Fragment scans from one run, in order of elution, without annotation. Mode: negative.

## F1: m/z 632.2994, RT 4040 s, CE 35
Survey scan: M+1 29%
210.1570 5
254.1084 20
272.1195 100
273.1805 11
359.3152 20
360.3679 5

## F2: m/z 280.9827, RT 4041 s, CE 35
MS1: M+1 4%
118.8632 6
127.0728 6
152.1288 6
201.0727 4
204.9619 18
207.2263 10
219.2682 7
234.9774 27
237.2044 35
238.9786 7
252.9936 8
263.1714 100
265.0494 36

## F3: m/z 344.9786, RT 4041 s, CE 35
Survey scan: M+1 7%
280.9885 100

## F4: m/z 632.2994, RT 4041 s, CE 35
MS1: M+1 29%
210.1564 5
254.0830 19
255.1408 10
272.0997 100
273.0983 46
274.1004 15
359.2713 5
360.3098 15
361.2391 12

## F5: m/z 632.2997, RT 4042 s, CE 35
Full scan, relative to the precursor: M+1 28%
254.0658 21
272.0716 100
359.3594 21

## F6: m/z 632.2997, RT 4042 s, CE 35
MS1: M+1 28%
210.0970 6
254.1042 20
272.0876 100
273.1319 9
359.2670 22
360.3604 4

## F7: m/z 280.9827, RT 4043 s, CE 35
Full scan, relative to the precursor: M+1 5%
119.0412 9
123.9283 15
129.1441 5
130.9927 24
187.8830 15
193.2176 13
201.1457 28
206.1498 16
209.0957 14
211.0082 6
219.1411 7
235.0099 94
237.2167 33
238.0815 7
239.0942 14
245.0263 15
263.1064 100
265.0638 22

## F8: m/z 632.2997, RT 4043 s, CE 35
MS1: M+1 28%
210.0786 5
254.0717 22
255.1201 11
272.1535 100
273.0875 45
274.1492 14
359.2142 9
360.2712 15
361.3454 15

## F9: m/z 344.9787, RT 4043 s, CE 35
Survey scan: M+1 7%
280.9910 100

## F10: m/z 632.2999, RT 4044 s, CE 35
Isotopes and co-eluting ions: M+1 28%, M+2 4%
210.1657 4
254.0694 21
272.1089 100
273.0717 9
359.2961 21

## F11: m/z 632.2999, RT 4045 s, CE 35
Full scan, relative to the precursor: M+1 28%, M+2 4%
210.1236 5
254.0836 23
255.0972 10
272.0848 100
273.0847 42
274.1096 18
359.2040 5
360.3320 16
361.2670 18

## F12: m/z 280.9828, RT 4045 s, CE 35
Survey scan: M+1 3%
119.0774 15
131.0761 11
160.9733 8
184.9765 10
204.9353 8
234.9737 78
236.8179 52
240.9288 7
263.1974 100
265.1446 45

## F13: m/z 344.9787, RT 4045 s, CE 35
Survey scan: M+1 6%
281.0214 100

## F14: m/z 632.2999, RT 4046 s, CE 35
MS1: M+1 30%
210.1110 5
254.0691 25
272.0739 100
359.3409 21

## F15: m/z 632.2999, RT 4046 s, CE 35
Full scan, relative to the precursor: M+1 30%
210.0450 5
254.0544 22
272.1671 100
273.1620 10
359.2908 19
360.3109 4

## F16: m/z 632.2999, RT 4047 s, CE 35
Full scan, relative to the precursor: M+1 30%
210.1079 6
254.0261 24
255.1361 9
272.1171 100
273.1119 40
274.0822 16
359.3246 10
360.3221 15
361.2720 15

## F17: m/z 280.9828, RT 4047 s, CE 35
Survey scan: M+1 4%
130.9037 21
217.8069 15
219.1679 5
222.8750 29
235.0353 62
237.1296 58
249.1006 7
252.3036 7
263.1216 67
265.1126 100

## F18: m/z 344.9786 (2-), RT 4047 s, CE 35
281.0079 100
327.2603 4

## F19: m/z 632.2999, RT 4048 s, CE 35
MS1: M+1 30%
254.1251 22
272.0872 100
359.3904 25

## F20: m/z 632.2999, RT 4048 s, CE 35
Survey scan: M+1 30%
210.1544 5
254.0836 23
272.0583 100
273.0526 9
359.2622 22
360.2487 4

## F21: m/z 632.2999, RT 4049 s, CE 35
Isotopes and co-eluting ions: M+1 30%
254.0684 26
255.1423 11
256.1505 4
272.0789 100
273.0668 42
274.0850 22
359.2431 5
360.2513 11
361.3533 18

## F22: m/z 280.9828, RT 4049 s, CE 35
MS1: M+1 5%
151.8950 5
171.9019 5
173.8911 6
205.1057 36
235.0153 43
237.1046 31
241.0619 32
252.1960 11
253.3033 16
263.1840 55
265.1119 100

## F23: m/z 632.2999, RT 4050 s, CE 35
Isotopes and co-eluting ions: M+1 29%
210.1562 4
254.1239 22
272.1596 100
359.3408 26

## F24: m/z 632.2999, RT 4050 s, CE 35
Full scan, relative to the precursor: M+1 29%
210.1300 4
254.0743 20
272.1033 100
273.1700 8
359.2941 19
360.3126 5

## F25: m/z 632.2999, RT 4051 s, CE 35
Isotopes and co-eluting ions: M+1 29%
210.0225 6
254.1495 22
255.0890 7
256.1524 4
272.1146 100
273.0990 36
274.1747 23
359.3330 8
360.2434 9
361.2632 17

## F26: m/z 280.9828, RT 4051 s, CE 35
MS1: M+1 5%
152.1493 32
154.9359 5
206.0860 4
207.2532 6
217.1135 5
222.2661 6
235.0016 32
235.9797 17
237.0304 100
241.0976 9
252.2761 6
262.9375 97
265.1379 69
266.0093 5

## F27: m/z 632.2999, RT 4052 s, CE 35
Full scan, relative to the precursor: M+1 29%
210.1373 4
254.1160 20
272.1096 100
359.3375 22

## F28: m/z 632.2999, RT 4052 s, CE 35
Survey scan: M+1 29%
254.0706 23
272.0527 100
273.1063 11
359.2654 20

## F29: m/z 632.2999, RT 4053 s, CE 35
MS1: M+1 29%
210.0777 5
254.0791 21
255.1062 8
256.1521 4
272.0910 100
273.0849 51
274.2043 26
359.3292 8
360.3364 14
361.2454 22

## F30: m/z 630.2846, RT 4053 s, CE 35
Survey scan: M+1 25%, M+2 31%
272.2039 74
510.1041 23
545.6022 40
585.1777 100
594.1884 41
616.1992 73

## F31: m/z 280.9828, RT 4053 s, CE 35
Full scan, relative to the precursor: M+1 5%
181.1907 11
204.9995 24
207.9988 10
234.9556 84
237.1012 67
263.1942 100
265.0908 32

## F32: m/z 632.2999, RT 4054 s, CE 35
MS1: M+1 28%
210.0659 4
254.0678 21
272.1190 100
359.3365 22

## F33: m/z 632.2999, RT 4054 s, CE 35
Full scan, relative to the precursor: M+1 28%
210.1212 5
254.0727 21
272.1014 100
273.1548 7
359.2739 21
360.2939 5

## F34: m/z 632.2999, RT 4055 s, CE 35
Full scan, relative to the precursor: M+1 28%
210.1512 6
254.1657 21
255.2107 7
272.0917 100
273.0760 46
274.1420 16
359.2752 7
360.2974 10
361.3247 17

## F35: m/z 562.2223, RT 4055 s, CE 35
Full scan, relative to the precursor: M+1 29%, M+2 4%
254.2042 8
269.0679 100
272.0450 16
311.1730 8
401.1519 8
431.4026 15
443.2352 16
470.4853 10
482.4658 34
484.1742 8
500.3607 27
502.3193 12
509.9282 14
516.2875 8
518.2968 66
539.7684 9
542.8237 14
544.3494 56

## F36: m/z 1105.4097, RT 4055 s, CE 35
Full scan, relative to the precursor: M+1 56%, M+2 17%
713.3695 8
725.4625 9
767.2401 4
861.3608 7
891.4014 8
909.2660 31
923.3634 5
929.2922 5
945.3883 4
963.2798 20
1009.4280 4
1039.3778 13
1057.4213 90
1069.4338 21
1087.3322 100

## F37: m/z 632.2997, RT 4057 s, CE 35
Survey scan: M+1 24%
254.1414 23
272.0975 100
273.0677 8
359.2907 21
360.3482 5

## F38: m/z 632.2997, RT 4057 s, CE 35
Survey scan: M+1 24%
210.1174 6
254.1299 18
255.1266 11
272.0651 100
273.0764 41
274.1474 13
359.3834 7
360.3024 12
361.2836 18

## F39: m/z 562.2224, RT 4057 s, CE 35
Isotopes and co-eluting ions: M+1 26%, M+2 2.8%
212.9394 5
269.0714 100
271.9961 6
311.2141 7
409.4276 6
412.2388 11
416.8046 9
431.1345 27
433.4963 5
456.4515 7
464.4844 6
475.0633 11
482.0891 16
484.3682 8
500.2928 23
518.2775 95
526.4525 16
544.3580 39

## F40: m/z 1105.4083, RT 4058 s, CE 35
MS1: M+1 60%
713.3800 9
725.3311 8
861.4690 8
891.3398 10
908.7158 6
909.3600 23
911.3094 5
923.4183 5
929.3059 5
963.3760 22
1039.4508 14
1057.3269 80
1069.3824 19
1087.3237 100

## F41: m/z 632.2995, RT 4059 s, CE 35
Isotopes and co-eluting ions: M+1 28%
179.0782 5
210.1266 4
254.0976 23
272.1843 100
359.3077 24

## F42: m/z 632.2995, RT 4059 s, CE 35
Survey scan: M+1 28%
210.0622 5
254.0437 21
272.0742 100
273.1414 8
359.2650 20

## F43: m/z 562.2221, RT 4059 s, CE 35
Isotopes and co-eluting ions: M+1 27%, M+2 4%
268.9940 100
334.4059 5
383.1857 6
431.1138 20
444.1888 5
482.4426 15
484.3237 11
500.3454 26
516.3240 5
518.3237 75
526.1976 11
544.2671 18

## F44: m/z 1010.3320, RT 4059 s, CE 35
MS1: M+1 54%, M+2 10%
639.2501 6
716.3267 7
734.2398 11
750.1896 15
768.2189 100
966.5082 17
992.2716 10

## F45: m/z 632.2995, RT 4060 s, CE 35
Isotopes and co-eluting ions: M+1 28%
210.2353 7
254.0707 21
255.1936 10
272.0933 100
273.0976 48
274.1836 19
360.3687 8
361.3174 21

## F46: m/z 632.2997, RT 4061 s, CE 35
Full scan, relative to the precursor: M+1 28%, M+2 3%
210.0218 5
254.1391 21
272.0871 100
359.3028 24

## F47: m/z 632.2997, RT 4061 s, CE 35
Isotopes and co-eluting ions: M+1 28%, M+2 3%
210.1261 4
254.0697 23
272.1232 100
273.1552 8
359.2780 18
360.3161 5

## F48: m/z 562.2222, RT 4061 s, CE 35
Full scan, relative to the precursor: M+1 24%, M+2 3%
269.1584 100
275.9843 5
431.3695 24
443.2749 7
466.4012 14
476.1321 4
484.2659 18
489.7183 4
500.3124 6
514.3358 4
515.0499 7
517.8129 25
518.4759 56
527.7342 5
544.2505 60

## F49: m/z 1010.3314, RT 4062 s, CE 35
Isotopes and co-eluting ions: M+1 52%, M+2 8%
639.1765 7
716.2635 6
734.2203 8
750.2261 20
768.2332 100
966.3928 19
992.3285 9

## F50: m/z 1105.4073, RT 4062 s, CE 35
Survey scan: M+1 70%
713.3628 13
725.3438 9
861.4620 9
891.4771 12
905.3916 5
908.6066 4
909.4199 40
945.3846 4
963.3069 16
1039.3030 12
1057.2931 93
1069.3762 15
1087.3380 100

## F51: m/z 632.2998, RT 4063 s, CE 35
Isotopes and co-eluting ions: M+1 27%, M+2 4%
210.0883 4
254.0552 22
272.1736 100
359.3854 27

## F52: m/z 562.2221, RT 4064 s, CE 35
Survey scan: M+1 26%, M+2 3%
269.1224 100
300.1907 5
311.2433 4
409.2192 6
416.0079 5
431.1540 4
442.3561 4
444.2814 8
466.5318 10
484.4780 8
486.4304 7
500.1765 7
516.4915 10
518.2089 38
526.0462 12
528.1238 8
544.2665 37
548.6225 5

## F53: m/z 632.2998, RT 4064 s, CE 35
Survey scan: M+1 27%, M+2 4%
210.2156 4
254.0289 21
272.0623 100
273.1463 9
359.2816 19

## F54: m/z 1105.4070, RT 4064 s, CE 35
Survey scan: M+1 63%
712.1379 6
713.4133 19
725.3743 12
861.3201 16
891.3331 17
908.6178 6
909.4236 39
923.2231 6
929.2819 6
945.3013 5
963.2970 16
1039.3256 10
1057.3148 90
1069.3271 18
1087.2969 100

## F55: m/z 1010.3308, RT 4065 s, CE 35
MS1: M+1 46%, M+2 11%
639.3237 6
716.2217 7
734.2211 10
750.2675 17
768.2278 100
966.4419 20
992.2930 10

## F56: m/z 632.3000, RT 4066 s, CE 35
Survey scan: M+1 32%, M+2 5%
254.0783 23
272.1326 100
359.2565 21

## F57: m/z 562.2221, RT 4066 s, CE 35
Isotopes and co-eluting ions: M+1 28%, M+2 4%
269.0388 100
294.2836 5
340.1145 5
358.3362 6
383.1267 5
431.0792 20
440.5322 9
443.4220 17
444.2730 6
466.2838 6
474.2464 5
482.4105 7
484.3864 26
510.3843 10
518.3926 73
526.3898 5
528.4547 5
544.2589 72

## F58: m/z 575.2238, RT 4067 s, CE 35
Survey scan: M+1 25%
395.3203 4
401.3143 23
413.2298 19
439.1011 7
457.3228 100
503.4969 4
513.2686 11
531.2594 19
557.0997 24

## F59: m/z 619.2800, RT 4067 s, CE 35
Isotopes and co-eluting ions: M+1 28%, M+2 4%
180.1209 5
197.9200 8
213.0755 6
231.1327 11
283.0748 9
307.2459 8
325.2801 58
343.2720 15
359.2386 91
377.1646 100
385.2939 12
410.8890 6
523.4050 16
541.3386 13
567.3679 8
575.3494 58
585.3577 18
601.3280 26

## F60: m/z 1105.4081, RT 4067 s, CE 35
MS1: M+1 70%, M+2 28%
713.3425 26
725.3986 10
767.2772 8
861.4429 11
891.3805 19
909.4296 72
911.2753 5
923.4244 8
929.3369 8
945.3729 9
951.3171 4
963.3280 29
1009.2285 4
1039.3872 22
1057.3958 100
1069.3405 20
1087.3942 95

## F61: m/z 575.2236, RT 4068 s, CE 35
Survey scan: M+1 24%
401.2850 28
413.3682 9
439.2246 9
453.3369 8
457.2749 100
503.2913 4
513.3942 12
531.3793 20
557.1154 21

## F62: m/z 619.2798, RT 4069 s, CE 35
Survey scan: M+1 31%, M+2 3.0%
179.9656 4
198.0331 5
231.1291 5
283.1473 6
307.2036 4
325.2205 50
343.2214 5
359.2415 88
377.1757 100
378.1146 5
411.2816 6
453.3235 9
523.3013 12
541.4087 15
575.4017 37
585.3066 16
601.2322 8

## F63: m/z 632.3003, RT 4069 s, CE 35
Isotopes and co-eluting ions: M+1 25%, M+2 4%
210.0739 5
254.0924 18
272.1643 100
359.3344 23

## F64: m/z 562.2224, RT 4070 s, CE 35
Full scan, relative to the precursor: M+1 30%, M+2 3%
269.0858 100
311.1428 5
431.2650 17
443.1854 5
484.4685 8
510.2535 4
516.3279 7
518.3727 15
526.3991 8
534.2703 4
544.2703 27

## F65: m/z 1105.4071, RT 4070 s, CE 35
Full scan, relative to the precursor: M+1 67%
713.4277 22
725.3175 8
861.5153 10
891.2975 12
908.9343 16
909.5378 38
923.4614 7
929.3547 5
945.2787 5
963.3663 24
1009.4578 5
1039.3840 14
1057.4171 94
1069.3615 16
1086.2469 4
1087.3158 100

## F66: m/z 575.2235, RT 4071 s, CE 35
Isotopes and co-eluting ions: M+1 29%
401.2679 25
413.3160 12
439.2652 10
453.4677 5
457.3451 100
503.2889 4
513.2255 8
531.3632 19
557.2612 24

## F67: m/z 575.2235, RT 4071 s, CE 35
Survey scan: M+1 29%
400.9706 8
402.2755 23
413.3564 6
414.2723 7
439.2664 6
440.2174 7
457.2255 32
458.2950 100
514.3311 5
532.1147 19
558.2807 25

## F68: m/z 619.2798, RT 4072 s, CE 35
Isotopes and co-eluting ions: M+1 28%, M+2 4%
198.1114 7
277.1835 5
283.1246 7
325.2354 60
341.0773 7
359.2159 100
377.2291 72
414.3777 8
419.3585 7
452.9981 6
523.2505 22
541.5462 9
557.2756 7
567.3575 6
575.4489 58
577.7225 6
585.4330 14
601.1882 18

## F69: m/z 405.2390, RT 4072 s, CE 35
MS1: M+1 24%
343.4146 6
359.2377 100

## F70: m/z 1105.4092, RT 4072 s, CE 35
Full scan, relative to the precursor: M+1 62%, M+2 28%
713.3312 41
725.4529 12
860.8518 5
861.5261 14
891.2976 22
909.3097 58
911.2963 5
923.3389 10
929.3254 7
945.4626 9
963.3040 31
1009.4109 5
1039.3810 13
1057.4185 100
1069.3063 25
1086.7565 8
1087.4160 97

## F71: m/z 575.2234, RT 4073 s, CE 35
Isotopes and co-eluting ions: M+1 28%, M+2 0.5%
401.2693 24
413.3193 14
439.2274 7
453.3546 5
457.2270 100
503.2947 6
513.3080 10
531.2873 18
557.2899 15

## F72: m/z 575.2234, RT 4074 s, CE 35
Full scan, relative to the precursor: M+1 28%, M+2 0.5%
396.3497 4
401.2745 13
402.3313 32
413.3420 7
414.3185 10
439.1513 5
440.1686 9
457.2423 56
458.1998 100
514.3580 4
531.2775 5
532.2635 20
558.1545 23

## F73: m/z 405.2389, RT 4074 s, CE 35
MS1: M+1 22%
343.3645 5
359.3192 100
387.3746 6

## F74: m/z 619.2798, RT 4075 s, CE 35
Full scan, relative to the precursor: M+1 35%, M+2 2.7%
283.1125 10
325.1100 51
343.1461 6
359.2338 100
377.2328 65
410.9424 6
505.4836 6
523.5809 12
528.7569 5
541.4189 8
573.1498 6
575.2130 69
585.2701 11
601.1111 9
601.7199 7

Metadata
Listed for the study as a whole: Petroselinum crispum, blank sample
Instrument: LTQ-FT (Thermo Fisher Scientific)
Run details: cultivar: Paramount; tissue: root; treatment: cultivation shelf grown; organism: Petroselinum crispum
Dataset: LC-MS analysis of parsley
Repository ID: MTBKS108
